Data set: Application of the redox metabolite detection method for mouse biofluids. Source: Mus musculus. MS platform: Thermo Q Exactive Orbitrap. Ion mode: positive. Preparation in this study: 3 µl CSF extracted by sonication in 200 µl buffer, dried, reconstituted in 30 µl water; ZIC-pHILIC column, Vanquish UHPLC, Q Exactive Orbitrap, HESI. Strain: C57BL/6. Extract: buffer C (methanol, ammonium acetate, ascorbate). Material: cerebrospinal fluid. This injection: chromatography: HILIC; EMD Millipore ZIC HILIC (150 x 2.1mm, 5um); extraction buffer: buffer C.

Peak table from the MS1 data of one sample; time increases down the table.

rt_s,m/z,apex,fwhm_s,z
177,222.089,2.6e4,6,-
177,220.177,2.4e4,12,-
178,628.550,6.6e4,185,-
178,477.397,4.6e4,128,-
178,825.771,4.0e4,148,-
178,289.055,3.5e4,14,-
178,169.097,3.1e4,11,-
178,333.299,2.9e4,18,-
180,600.519,9.6e4,182,-
180,465.376,7.9e4,184,-
180,435.300,7.3e4,175,-
180,295.201,5.5e4,27,-
180,422.337,4.9e4,110,-
180,362.210,4.0e4,33,-
180,355.284,3.9e4,47,-
180,116.071,3.5e4,20,-
180,144.065,3.2e4,32,-
180,198.112,3.1e4,32,-
180,74.100,3.0e4,20,-
180,185.117,2.9e4,15,-
181,322.295,7.3e4,309,-
181,473.102,4.7e4,26,-
181,137.071,2.9e4,14,-
183,863.786,2.9e4,26,-
184,140.071,2.7e4,12,-
186,151.012,1.1e5,15,-
186,471.105,9.5e4,26,-
186,360.977,8.8e4,18,-
186,83.060,8.5e4,93,-
186,121.966,8.0e4,18,-
186,237.911,7.9e4,12,-
186,118.086,6.7e4,23,-
186,105.954,6.3e4,17,-
186,520.436,5.4e4,179,-
186,123.964,5.2e4,15,-
186,324.845,4.5e4,8,-
186,144.175,4.5e4,18,-
186,285.200,3.6e4,44,-
186,461.272,3.3e4,18,-
186,96.044,3.1e4,14,-
186,128.070,2.7e4,18,-
186,344.227,2.5e4,27,-
187,208.154,1.2e5,17,-
187,476.321,6.2e4,81,-
187,177.045,4.9e4,20,-
187,102.055,4.2e4,15,-
187,473.320,3.9e4,17,-
187,122.060,2.9e4,30,-
189,277.237,2.9e4,32,-
190,127.050,9.6e4,14,-
190,455.178,9.0e4,26,-
190,188.129,3.5e4,54,-
190,404.235,2.8e4,23,-
190,356.221,2.7e4,12,-
190,246.206,2.6e4,8,-
192,124.052,4.8e4,11,-
192,287.061,4.0e4,11,-
192,79.021,3.7e4,35,-
192,235.119,2.4e4,8,-
193,265.190,1.1e5,20,-
193,170.117,8.4e4,23,-
193,136.039,7.7e4,15,-
193,251.175,7.4e4,26,-
193,153.091,4.3e4,106,-
193,80.049,4.2e4,17,-
193,233.174,3.9e4,362,-
193,160.060,3.2e4,35,-
193,233.186,2.5e4,9,-
195,175.048,6.0e4,12,-
195,123.051,4.5e4,8,-
195,177.066,3.9e4,11,-
195,466.409,3.0e4,20,-
197,376.059,2.6e4,47,-
197,167.093,2.5e4,11,-
198,150.058,4.2e4,11,-
198,444.404,2.9e4,27,-
198,122.096,2.5e4,17,-
198,298.185,2.5e4,14,-
200,186.222,4.0e4,24,-
200,172.141,3.0e4,66,-
200,118.068,2.6e4,17,-
201,437.345,1.1e5,247,-
201,374.062,7.5e4,267,-
201,570.456,7.3e4,83,-
201,488.300,7.3e4,163,-
201,237.169,5.0e4,103,-
201,370.431,4.9e4,99,-
201,422.383,4.5e4,140,-
201,246.170,4.5e4,15,-
201,305.303,4.2e4,173,-
201,250.093,3.9e4,15,-
201,496.420,3.5e4,59,-
201,809.740,3.3e4,14,-
201,346.310,3.2e4,91,-
201,126.055,3.1e4,21,-
201,282.189,3.1e4,74,-
201,142.086,2.8e4,17,-
201,127.086,2.6e4,12,-
201,317.149,2.6e4,20,-
203,472.339,8.1e4,139,-
203,192.087,7.7e4,15,-
203,306.300,3.8e4,9,-
203,143.107,2.7e4,9,-
203,234.134,2.6e4,17,-
204,657.584,3.5e4,91,-
204,128.071,3.1e4,14,-
204,200.201,2.7e4,11,-
204,436.303,2.6e4,18,-
204,220.182,2.3e4,21,-
207,510.311,3.3e4,167,-
209,74.094,6.7e4,18,-
209,171.185,5.6e4,60,-
209,116.071,3.9e4,21,-
209,600.467,3.1e4,21,-
209,225.196,3.0e4,32,-
209,148.097,2.9e4,18,-
209,198.112,2.8e4,38,-
209,319.284,2.7e4,21,-
209,144.065,2.7e4,33,-
209,169.086,2.7e4,15,-
209,186.196,2.4e4,15,-
212,214.253,4.2e4,222,-
212,574.494,2.3e4,42,-
212,780.705,2.3e4,11,-
213,879.818,6.3e4,152,-
213,849.771,5.0e4,116,-
213,337.143,3.4e4,149,-
213,214.155,3.4e4,8,-
213,926.812,2.9e4,41,-
213,710.627,2.9e4,45,-
213,835.756,2.9e4,44,-
213,183.149,2.7e4,30,-
213,238.199,2.6e4,17,-
213,473.102,2.6e4,11,-
213,866.810,2.6e4,17,-
213,169.122,2.3e4,15,-
215,449.293,4.7e4,167,-
215,354.123,4.1e4,220,-
215,151.112,3.8e4,146,-
215,212.149,3.6e4,18,-
215,797.739,3.4e4,68,-
215,300.201,3.3e4,63,-
215,809.740,3.3e4,54,-
215,170.165,3.2e4,97,-
215,166.086,3.1e4,17,-
215,806.721,3.1e4,17,-
215,685.615,3.0e4,38,-
215,238.180,2.8e4,9,-
215,111.055,2.6e4,8,-
215,405.299,2.3e4,21,-
215,154.123,2.1e4,14,-
216,874.784,7.7e4,152,-
216,824.768,7.4e4,143,-
216,306.300,4.0e4,136,-
216,80.049,2.7e4,18,-
216,166.107,2.4e4,23,-
216,278.247,2.4e4,12,-
218,527.434,2.8e4,33,-
218,144.175,2.6e4,18,-
218,332.005,2.3e4,21,-
219,182.165,3.4e4,83,-
219,137.046,2.5e4,14,-
219,122.060,2.3e4,18,-
219,425.364,2.3e4,15,-
221,207.074,7.4e4,17,-
221,124.039,3.2e4,92,-
221,629.553,2.9e4,101,-
221,279.180,2.6e4,12,-
222,112.050,5.7e4,15,-
222,209.153,5.6e4,204,-
222,273.045,4.1e4,17,-
222,441.162,4.0e4,21,-
222,169.061,3.8e4,30,-
222,308.085,3.7e4,9,-
222,226.097,2.3e4,14,-
222,143.107,2.3e4,48,-
224,468.389,7.5e4,302,-
224,197.128,6.2e4,21,-
224,100.039,3.7e4,20,-
224,846.751,3.3e4,83,-
224,158.190,3.1e4,97,-
224,139.075,2.9e4,23,-
224,183.149,2.9e4,12,-
224,125.096,2.8e4,14,-
224,839.784,2.8e4,26,-
224,934.873,2.7e4,14,-
224,535.264,2.5e4,17,-
224,296.243,2.4e4,21,-
224,369.351,2.1e4,8,-
225,127.087,8.3e4,20,-
225,821.740,3.1e4,78,-
225,141.051,2.9e4,47,-
225,521.438,2.8e4,9,-
225,156.102,2.5e4,45,-
225,432.387,2.1e4,8,-
227,616.477,4.1e4,66,-
227,426.209,3.9e4,112,-
227,174.112,3.8e4,20,-
227,329.159,2.3e4,15,-
227,200.201,2.2e4,21,-
228,782.720,2.8e4,74,-
228,866.811,2.5e4,9,-
228,220.182,2.3e4,8,-
230,168.065,5.4e4,21,-
230,227.175,3.3e4,12,-
230,205.137,3.1e4,112,-
230,863.786,3.1e4,35,-
230,168.138,2.8e4,21,-
230,466.409,2.6e4,14,-
230,780.704,2.4e4,18,-
230,483.408,2.3e4,11,-
231,312.130,4.5e4,18,-
231,358.201,4.0e4,146,-
231,417.376,3.5e4,44,-
231,142.086,3.4e4,26,-
231,150.055,3.3e4,12,-
231,439.381,3.1e4,9,-
231,890.813,3.0e4,33,-
231,411.178,2.8e4,12,-
231,444.404,2.4e4,12,-
231,183.101,2.3e4,21,-
233,151.061,4.2e4,24,-
233,178.131,2.5e4,42,-
233,141.066,2.4e4,15,-
234,211.169,3.7e4,74,-
234,280.162,3.2e4,15,-
234,91.054,2.1e4,11,-
234,372.318,1.9e4,18,-
234,164.136,1.9e4,12,-
236,792.705,3.2e4,140,-
236,128.071,2.4e4,24,-
236,272.258,2.1e4,15,-
236,87.044,2.1e4,20,-
236,111.055,1.7e4,11,-
237,444.331,7.5e4,386,-
237,232.154,5.6e4,24,-
237,795.724,2.9e4,36,-
237,229.199,2.9e4,45,-
237,811.755,2.8e4,29,-
237,118.068,2.5e4,27,-
237,284.206,2.3e4,14,-
237,249.206,1.9e4,17,-
239,616.477,4.1e4,92,-
239,880.825,3.4e4,119,-
239,74.060,3.3e4,42,-
239,319.284,3.1e4,77,-
239,685.201,3.0e4,53,-
239,116.071,3.0e4,20,-
239,369.351,2.7e4,18,-
239,229.086,2.7e4,15,-
239,234.149,2.4e4,17,-
239,336.105,2.3e4,14,-
239,293.195,2.2e4,12,-
240,252.159,2.7e4,62,-
240,212.103,2.1e4,14,-
242,863.786,2.6e4,35,-
242,892.828,2.5e4,24,-
243,823.756,5.7e4,134,-
243,355.284,3.8e4,94,-
243,658.508,3.5e4,24,-
243,261.121,2.9e4,6,-
243,225.196,2.7e4,26,-
243,170.118,2.3e4,9,-
243,212.149,2.1e4,11,-
243,332.998,2.1e4,9,-
245,461.272,3.2e4,14,-
245,682.596,3.0e4,109,-
245,247.226,2.7e4,14,-
245,708.511,2.4e4,33,-
246,518.432,6.1e4,179,-
246,190.050,4.0e4,369,-
246,289.273,3.9e4,351,-
246,853.800,3.6e4,78,-
246,162.099,2.7e4,24,-
246,432.387,2.5e4,12,-
246,220.182,2.1e4,11,-
246,405.299,2.1e4,24,-
248,665.465,3.6e4,75,-
248,404.235,3.4e4,125,-
248,156.948,3.2e4,29,-
248,238.180,2.5e4,11,-
249,929.834,4.3e4,133,-
249,126.128,4.0e4,32,-
249,839.785,2.9e4,9,-
249,356.221,2.9e4,54,-
249,158.173,2.6e4,30,-
249,535.264,2.5e4,24,-
249,795.724,2.3e4,8,-
251,350.326,9.3e4,232,-
251,172.060,4.2e4,35,-
251,343.113,3.7e4,20,-
251,865.801,3.5e4,81,-
251,890.814,3.1e4,36,-
251,483.408,2.7e4,12,-
251,142.086,2.4e4,15,-
252,400.305,4.3e4,204,-
252,291.252,4.1e4,299,-
252,907.847,3.9e4,118,-
252,126.055,2.7e4,41,-
252,256.175,2.6e4,39,-
252,376.305,2.6e4,14,-
252,314.146,2.4e4,66,-
254,257.113,5.4e4,21,-
254,178.972,3.9e4,21,-
254,362.210,3.7e4,24,-
254,80.049,2.8e4,44,-
254,74.079,2.7e4,44,-
254,277.237,2.4e4,14,-
254,170.117,2.2e4,9,-
255,160.133,6.5e4,18,-
255,217.118,5.4e4,23,-
255,685.615,3.3e4,42,-
255,140.107,2.8e4,45,-
255,222.122,2.8e4,11,-
255,127.112,2.5e4,14,-
255,439.382,2.2e4,29,-
257,446.975,6.2e4,20,-
257,74.060,2.6e4,11,-
258,125.096,2.8e4,17,-
258,280.162,2.3e4,18,-
260,738.659,2.8e4,56,-
260,220.177,2.7e4,12,-
260,866.811,2.7e4,30,-
260,221.074,2.6e4,29,-
260,626.534,2.4e4,23,-
260,195.024,2.3e4,9,-
261,206.066,5.6e4,69,-
261,479.002,5.2e4,21,-
261,165.113,3.4e4,44,-
261,184.097,2.9e4,18,-
261,128.071,2.6e4,33,-
261,416.214,2.5e4,21,-
261,203.143,2.5e4,18,-
261,131.118,2.4e4,8,-
261,168.138,2.3e4,17,-
261,200.201,2.0e4,15,-
263,202.107,7.7e4,29,-
263,684.612,6.7e4,139,-
263,600.467,3.0e4,29,-
263,99.055,2.9e4,229,-
263,122.096,2.9e4,60,-
263,384.253,2.7e4,17,-
263,166.107,2.4e4,15,-
263,125.015,2.3e4,15,-
264,332.005,2.7e4,14,-
264,229.086,2.4e4,14,-
264,212.164,2.4e4,17,-
266,271.092,2.9e4,11,-
266,811.755,2.6e4,11,-
266,261.120,2.1e4,14,-
266,122.060,2.1e4,24,-
267,143.081,8.5e4,23,-
267,126.066,5.2e4,24,-
269,285.200,4.1e4,92,-
269,283.165,4.0e4,33,-
269,362.144,3.0e4,14,-
269,173.201,2.9e4,14,-
270,810.752,4.9e4,173,-
272,892.829,2.1e4,9,-
273,169.122,3.1e4,161,-
273,417.376,2.7e4,33,-
273,183.101,2.5e4,36,-
273,156.102,2.1e4,33,-
275,685.202,2.9e4,11,-
275,247.226,2.7e4,60,-
275,369.351,2.6e4,35,-
275,118.068,2.5e4,26,-
275,657.584,2.4e4,11,-
275,193.159,2.4e4,45,-
275,74.113,2.4e4,23,-
276,311.037,9.6e4,18,-
276,408.272,7.7e4,332,-
276,312.167,7.4e4,179,-
276,424.363,6.7e4,199,-
276,169.170,5.5e4,187,-
276,138.055,4.4e4,57,-
276,138.091,3.3e4,75,-
276,277.237,3.1e4,23,-
276,293.195,3.1e4,32,-
276,245.149,3.0e4,21,-
276,227.175,2.9e4,50,-
276,197.154,2.9e4,29,-
276,466.410,2.5e4,35,-
276,461.272,2.5e4,21,-
276,140.107,2.3e4,23,-
276,300.201,2.2e4,11,-
278,171.076,4.4e4,71,-
278,333.299,3.2e4,148,-
278,158.190,2.9e4,91,-
278,172.141,2.8e4,27,-
278,372.319,2.6e4,20,-
279,132.110,3.5e4,195,-
279,280.104,2.9e4,39,-
279,186.076,2.8e4,12,-
279,229.086,2.4e4,12,-
281,114.070,3.4e4,14,-
281,278.268,3.0e4,72,-
281,74.060,2.6e4,30,-
281,196.980,2.2e4,14,-
283,752.513,3.4e4,112,-
